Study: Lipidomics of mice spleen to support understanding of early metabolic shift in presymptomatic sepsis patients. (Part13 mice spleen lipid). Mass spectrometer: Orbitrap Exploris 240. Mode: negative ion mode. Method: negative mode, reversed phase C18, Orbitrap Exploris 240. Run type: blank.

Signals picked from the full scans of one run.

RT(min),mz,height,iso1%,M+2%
9.16,241.946,1.6e5,-,-
9.16,231.931,1.6e5,-,-
9.16,227.894,1.5e5,-,-
9.16,205.988,1.3e5,-,-
9.16,420.841,1.2e5,35,-
9.16,201.802,1.2e5,-,-
9.16,271.921,9.7e4,-,-
9.16,361.889,9.7e4,-,-
9.16,239.903,8.9e4,-,-
9.16,225.799,8.7e4,-,-
9.16,275.824,8.1e4,-,-
9.16,550.798,7.2e4,-,-
9.16,219.862,6.7e4,-,-
9.16,429.877,6.6e4,-,-
9.16,227.796,6.1e4,-,-
9.16,522.195,6.1e4,-,-
9.16,297.908,5.9e4,-,-
9.17,372.901,2.0e5,-,-
9.18,293.179,6.2e4,-,-
9.18,309.174,5.8e4,-,-
9.18,277.184,5.7e4,-,-
9.19,456.862,6.1e4,-,-
9.21,576.863,9.9e4,-,-
9.21,265.148,9.4e4,-,-
9.39,489.829,7.6e4,-,-
9.95,225.798,6.8e4,-,-
10.51,1096.217,8.1e4,90,57
10.53,1106.110,9.5e4,86,76
10.53,1105.113,7.7e4,-,-
10.54,1104.111,6.9e4,-,-
10.57,1095.215,8.3e4,-,-
10.69,352.854,6.8e4,-,-
10.76,212.911,2.4e5,-,-
10.76,225.798,2.2e5,-,-
10.76,352.853,1.5e5,-,-
10.76,227.795,1.3e5,-,-
10.76,273.827,9.6e4,-,-
10.76,275.824,8.8e4,-,-
10.76,283.856,5.7e4,-,-
10.83,212.911,1.4e5,-,-
10.83,225.799,9.5e4,-,-
10.83,352.853,9.2e4,-,-
10.99,303.939,1.5e5,10,-
10.99,352.854,7.0e4,-,-
11.06,341.913,6.9e4,-,-
11.12,294.885,1.2e5,-,-
11.26,225.798,1.1e5,-,-
11.26,212.911,9.1e4,-,-
11.31,239.949,2.4e5,-,-
11.31,352.854,8.9e4,-,-
11.31,420.841,6.3e4,-,-
11.38,241.946,6.5e4,-,-
11.39,244.895,8.7e4,-,-
11.45,352.853,1.3e5,-,-
11.45,339.916,7.5e4,-,-
11.45,283.856,6.2e4,-,-
11.48,305.936,1.0e5,-,-
11.98,225.897,2.6e5,-,-
11.98,239.949,2.3e5,-,-
11.98,352.853,1.5e5,-,-
11.98,227.894,1.1e5,-,-
11.98,212.911,9.6e4,-,-
11.98,225.798,9.5e4,-,-
11.98,241.946,7.4e4,-,-
11.98,420.841,6.9e4,-,-
12.00,273.827,7.0e4,-,-
12.00,361.889,5.7e4,-,-
12.54,220.814,1.2e5,-,-
12.54,212.911,9.3e4,-,-
13.08,297.869,1.1e5,-,-
13.09,299.866,1.1e5,-,-
13.09,495.108,7.3e4,-,-
13.10,418.071,1.0e5,-,-
13.13,492.109,2.6e5,-,-
13.15,496.103,7.4e4,47,-
13.15,503.140,7.0e4,-,-
13.19,1180.128,2.6e5,89,66
13.19,1101.271,2.1e5,57,40
13.19,1169.235,2.1e5,103,90
13.19,1190.157,1.2e5,70,72
13.19,223.028,6.0e4,-,-
13.20,502.138,2.7e5,-,-
13.20,494.106,2.6e5,-,-
13.20,1099.272,1.8e5,101,-
13.20,504.135,1.8e5,-,-
13.20,1178.130,1.8e5,96,-
13.20,1188.159,1.0e5,88,-
13.20,1090.244,9.3e4,82,-
13.20,1167.259,7.4e4,76,-
13.20,239.060,7.3e4,-,-
13.20,1203.137,6.6e4,71,-
13.20,1089.244,6.5e4,-,-
13.21,493.242,3.6e5,-,-
13.21,512.166,1.0e5,30,48
13.21,515.115,6.2e4,-,-
13.23,616.224,1.6e5,-,-
13.23,618.221,1.2e5,-,-
13.23,606.195,8.4e4,-,-
13.23,430.860,7.0e4,-,-
13.23,505.137,6.4e4,-,-
13.23,576.174,5.8e4,-,-
13.24,493.111,6.5e4,-,-
13.25,494.245,1.1e5,-,-
13.25,565.281,8.6e4,-,-
13.27,300.902,9.4e4,-,-
13.28,607.328,1.6e5,-,-
13.28,617.226,7.1e4,-,-
13.29,491.359,1.7e5,-,-
13.30,416.074,1.1e5,-,-
13.35,259.934,1.1e5,-,-
13.35,608.192,9.1e4,30,-
13.35,677.545,7.2e4,-,-
13.36,747.384,1.4e5,-,-
13.36,749.382,1.3e5,38,34
13.36,757.413,7.7e4,-,-
13.36,626.253,6.3e4,-,-
13.37,610.561,8.2e4,-,-
13.37,203.074,6.4e4,-,-
13.39,492.362,7.5e4,-,-
13.40,599.528,8.7e4,40,-
13.40,608.331,6.7e4,-,-
13.41,242.943,4.5e5,-,-
13.41,609.557,1.6e5,-,-
13.41,444.106,9.6e4,-,-
13.42,574.177,6.6e4,-,-
13.43,626.548,9.3e4,60,-
13.43,232.915,8.4e4,-,-
13.44,446.102,9.3e4,-,-
13.44,203.082,7.6e4,-,-
13.46,498.848,6.3e4,-,-
13.46,254.917,5.8e4,-,-
13.47,692.339,1.5e5,-,-
13.49,644.851,7.3e4,-,-
13.61,310.931,2.6e5,-,-
13.61,1174.290,1.9e5,78,71
13.61,1254.147,1.7e5,98,79
13.61,1243.259,1.5e5,106,-
13.61,1264.176,1.4e5,64,55
13.61,1173.288,1.4e5,-,-
13.61,1252.149,1.2e5,97,-
13.61,1263.179,8.4e4,-,-
13.61,1165.257,7.5e4,71,-
13.61,223.028,7.0e4,-,-
13.61,1262.177,6.6e4,-,-
13.61,1242.279,6.2e4,-,-
13.61,239.060,6.0e4,-,-
13.89,737.593,5.9e4,62,-
13.93,1328.168,1.3e5,95,70
13.93,368.889,1.1e5,-,-
13.94,1317.276,9.2e4,113,-
13.94,1326.169,8.8e4,93,-
13.94,1247.310,8.8e4,116,-
13.94,1338.197,8.2e4,74,43
14.06,637.589,8.0e4,48,-
14.10,720.371,1.0e5,44,-
14.21,1402.186,8.2e4,97,86
14.21,1391.299,7.4e4,81,92
14.22,1322.326,6.0e4,105,102
14.62,748.402,9.1e4,52,-
14.84,327.921,6.8e4,-,-
14.86,609.594,1.5e5,39,-
14.93,756.671,6.2e4,-,-
15.08,776.433,6.2e4,38,-
15.52,768.708,7.2e4,49,-
15.87,796.740,7.3e4,50,-
15.90,504.864,8.1e4,-,-
15.94,805.623,6.2e4,-,-
16.36,430.928,6.9e4,-,-
16.54,227.494,9.6e4,-,-
16.74,395.908,6.6e4,-,-
16.76,572.852,8.0e4,-,-
16.84,877.663,8.6e4,63,35
16.86,226.966,1.7e5,-,-
16.86,640.839,7.2e4,-,-
16.87,514.893,1.7e5,-,-
16.87,919.708,1.2e5,69,35
16.87,582.880,1.2e5,-,-
16.87,436.877,8.1e4,-,-
16.88,491.359,1.7e5,38,-
16.88,377.273,1.3e5,30,-
17.85,352.912,6.0e4,-,-
18.86,326.188,9.5e4,-,-
18.93,265.148,7.1e4,-,-
18.98,255.922,9.1e4,-,-
19.00,303.939,8.1e4,-,-
19.08,313.880,6.5e4,-,-
19.13,421.226,1.2e5,-,-
19.17,277.184,7.5e4,-,-
19.20,407.187,6.5e4,26,-
19.27,291.200,6.4e4,-,-
19.30,312.172,7.6e4,-,-
19.48,461.159,5.9e4,-,-
19.61,231.932,2.1e5,-,-
19.82,379.156,9.8e4,-,-
19.92,329.085,7.1e4,-,-
19.99,323.909,1.4e5,-,-
19.99,500.852,9.8e4,-,-
20.09,265.951,2.2e5,-,-
20.20,364.877,8.3e4,-,-
20.23,527.872,9.1e4,-,-
20.24,238.932,3.5e5,-,-
20.24,308.917,1.4e5,-,-
20.30,228.903,8.1e4,-,-
20.31,459.884,1.0e5,-,-
20.32,298.887,9.4e4,-,-
20.37,296.890,1.2e5,-,-
20.39,333.938,2.3e5,-,-
20.41,605.888,1.3e5,-,-
20.43,212.911,8.4e4,-,-
20.51,394.891,1.4e5,-,-
20.51,462.879,6.4e4,-,-
20.56,271.921,7.3e4,-,-
20.66,393.171,1.1e5,-,-
20.68,326.903,7.6e4,-,-
20.68,731.833,6.7e4,-,-
20.69,325.906,6.4e4,-,-
20.70,432.865,7.2e4,-,-
20.72,391.897,9.8e4,-,-
20.74,401.925,1.7e5,-,-
20.81,240.929,1.1e5,-,-
20.83,595.859,1.0e5,-,-
20.88,435.894,1.3e5,-,-
20.88,357.878,6.8e4,-,-
20.92,230.900,6.5e4,-,-
20.93,299.919,1.3e5,-,-
20.93,493.853,7.8e4,-,-
20.94,367.906,2.5e5,-,-
20.95,706.812,6.6e4,-,-
20.96,503.881,1.3e5,-,-
20.96,568.840,1.1e5,-,-
20.96,570.837,6.9e4,-,-
20.96,502.850,6.1e4,-,-
20.97,510.881,3.0e5,-,-
20.97,442.894,2.8e5,-,-
20.97,537.901,1.8e5,-,-
20.97,444.891,9.9e4,-,-
20.97,663.846,9.6e4,-,-
20.97,704.814,9.5e4,-,-
20.97,571.869,8.5e4,-,-
20.97,638.824,6.4e4,-,-
20.98,578.869,3.1e5,-,-
20.98,374.906,2.8e5,-,-
20.98,469.913,1.7e5,-,-
20.98,580.866,1.3e5,-,-
20.98,673.874,1.2e5,-,-
20.98,648.854,1.1e5,-,-
20.98,376.903,9.6e4,-,-
20.98,741.861,9.6e4,-,-
20.98,636.827,8.9e4,-,-
20.98,216.937,8.7e4,-,-
20.98,799.819,6.7e4,-,-
20.99,306.919,4.4e5,-,-
20.99,714.843,2.5e5,-,-
20.99,850.818,1.7e5,-,-
20.99,352.912,1.4e5,-,-
20.99,512.878,1.3e5,-,-
20.99,640.841,1.2e5,-,-
20.99,760.836,1.1e5,-,-
20.99,379.931,1.0e5,-,-
20.99,556.875,9.9e4,-,-
20.99,772.800,9.8e4,77,-
20.99,217.866,9.7e4,-,-
20.99,847.812,9.2e4,-,-
20.99,757.833,7.9e4,-,-
20.99,311.944,7.9e4,-,-
20.99,692.849,7.7e4,-,-
20.99,852.820,7.1e4,-,-
20.99,788.776,7.0e4,-,-
20.99,458.867,6.6e4,-,-
20.99,488.887,6.4e4,-,-
20.99,558.871,5.8e4,-,-
21.00,646.856,2.7e5,-,-
21.00,439.888,2.6e5,-,-
21.00,782.830,2.2e5,-,-
21.00,928.835,2.2e5,-,-
21.00,643.850,2.0e5,-,-
21.00,575.863,1.9e5,-,-
21.00,507.876,1.7e5,-,-
21.00,918.805,1.5e5,-,-
21.00,779.825,1.4e5,-,-
21.00,594.842,1.1e5,-,-
21.00,227.894,1.1e5,-,-
21.00,825.820,1.1e5,-,-
21.00,716.842,1.1e5,-,-
21.00,708.828,9.7e4,52,-
21.00,526.855,9.6e4,-,-
21.00,784.830,9.1e4,-,-
21.00,624.862,8.5e4,-,-
21.00,923.822,8.5e4,-,-
21.00,828.824,8.2e4,-,-
21.00,639.856,8.1e4,-,-
21.00,1028.773,8.0e4,-,-
21.00,621.860,7.8e4,-,-
21.00,680.884,7.2e4,-,-
21.00,354.909,7.0e4,-,-
21.00,284.925,6.9e4,-,-
21.00,732.817,6.5e4,-,-
21.00,420.899,6.4e4,-,-
21.00,842.791,6.3e4,-,-
21.00,1194.767,6.1e4,-,-
21.00,544.909,5.8e4,-,-
21.02,202.079,1.0e6,15,-
21.02,634.890,3.8e5,25,24
21.02,566.903,3.6e5,29,22
21.02,343.994,2.2e5,-,-
21.02,838.852,1.9e5,-,-
21.02,711.838,1.9e5,-,-
21.02,204.940,1.9e5,-,-
21.02,866.796,1.7e5,-,-
21.02,1012.796,1.6e5,-,-
21.02,996.823,1.4e5,-,-
21.02,203.074,1.4e5,-,-
21.02,215.868,1.4e5,-,-
21.02,906.839,1.4e5,-,-
21.02,915.799,1.3e5,74,-
21.02,1064.810,1.1e5,-,-
21.02,1054.779,8.8e4,-,-
21.02,206.942,8.7e4,-,-
21.02,402.884,7.8e4,-,-
21.02,233.931,7.2e4,-,-
21.02,705.820,6.5e4,-,-
21.02,727.811,6.5e4,-,-
21.02,408.933,6.2e4,-,-
21.02,637.834,6.0e4,-,-
21.03,248.960,2.0e6,6,3
21.03,316.948,1.9e6,6,3
21.03,452.923,1.5e6,7,4
21.03,520.910,1.4e6,10,5
21.03,588.897,1.4e6,9,4
21.03,384.935,1.4e6,8,-
21.03,362.941,1.2e6,24,17
21.03,656.885,9.3e5,13,-
21.03,724.872,7.1e5,12,-
21.03,604.871,6.6e5,-,-
21.03,672.858,5.6e5,-,-
21.03,792.859,5.5e5,13,-
21.03,740.846,5.0e5,-,-
21.03,203.087,3.8e5,-,-
21.03,808.833,3.8e5,28,-
21.03,468.897,3.7e5,-,-
21.03,860.847,3.3e5,-,-
21.03,498.916,3.1e5,23,19
21.03,876.821,2.9e5,32,-
21.03,854.830,2.7e5,42,-
21.03,702.878,2.7e5,35,26
21.03,770.865,2.6e5,28,24
21.03,332.922,2.0e5,-,-
21.03,730.821,1.8e5,-,-
21.03,944.809,1.8e5,-,-
21.03,798.808,1.7e5,-,-
21.03,400.909,1.5e5,-,-
21.03,934.784,1.4e5,47,48
21.03,776.815,1.3e5,-,-
21.03,662.832,1.3e5,-,-
21.03,824.807,1.2e5,-,-
21.03,986.793,1.1e5,-,-
21.03,620.845,1.1e5,-,-
21.03,1080.784,1.1e5,-,-
21.03,912.789,1.0e5,-,-
21.03,892.795,1.0e5,-,-
21.03,960.781,1.0e5,-,-
21.03,552.858,1.0e5,-,-
21.03,1058.792,9.7e4,-,-
21.03,818.789,9.6e4,-,-
21.03,1022.750,8.6e4,-,-
21.03,846.799,8.3e4,-,-
21.03,689.847,7.2e4,-,-
21.03,201.071,7.2e4,-,-
21.03,750.804,7.0e4,-,-
21.03,1048.765,6.7e4,-,-
21.03,980.776,6.4e4,-,-
21.03,606.873,5.8e4,-,-
21.04,226.966,9.1e5,11,14
21.04,294.953,8.7e5,17,13
21.04,582.880,6.5e5,11,-
21.04,514.893,5.6e5,11,-
21.04,650.867,5.3e5,20,-
21.04,536.884,4.2e5,-,-
21.04,430.928,4.0e5,23,16
21.04,718.854,3.9e5,25,-
21.04,786.842,3.6e5,32,-
21.04,922.815,2.0e5,-,-
21.04,802.816,1.9e5,-,-
21.04,734.828,1.9e5,27,28
21.04,938.791,1.7e5,54,-
21.04,1006.777,1.5e5,-,-
21.04,990.804,1.5e5,-,-
21.04,560.886,1.4e5,-,-
21.04,1002.771,1.3e5,-,-
21.04,756.821,1.3e5,-,-
21.04,1074.765,1.3e5,-,-
21.04,844.803,1.1e5,-,-
21.04,832.835,1.1e5,-,-
21.04,848.813,1.1e5,-,-
21.04,688.833,9.9e4,-,-
21.04,996.760,9.2e4,-,-
21.04,1070.757,8.2e4,-,-
21.04,612.896,7.7e4,-,-
21.04,476.920,7.0e4,-,-
21.05,235.926,7.5e5,-,-
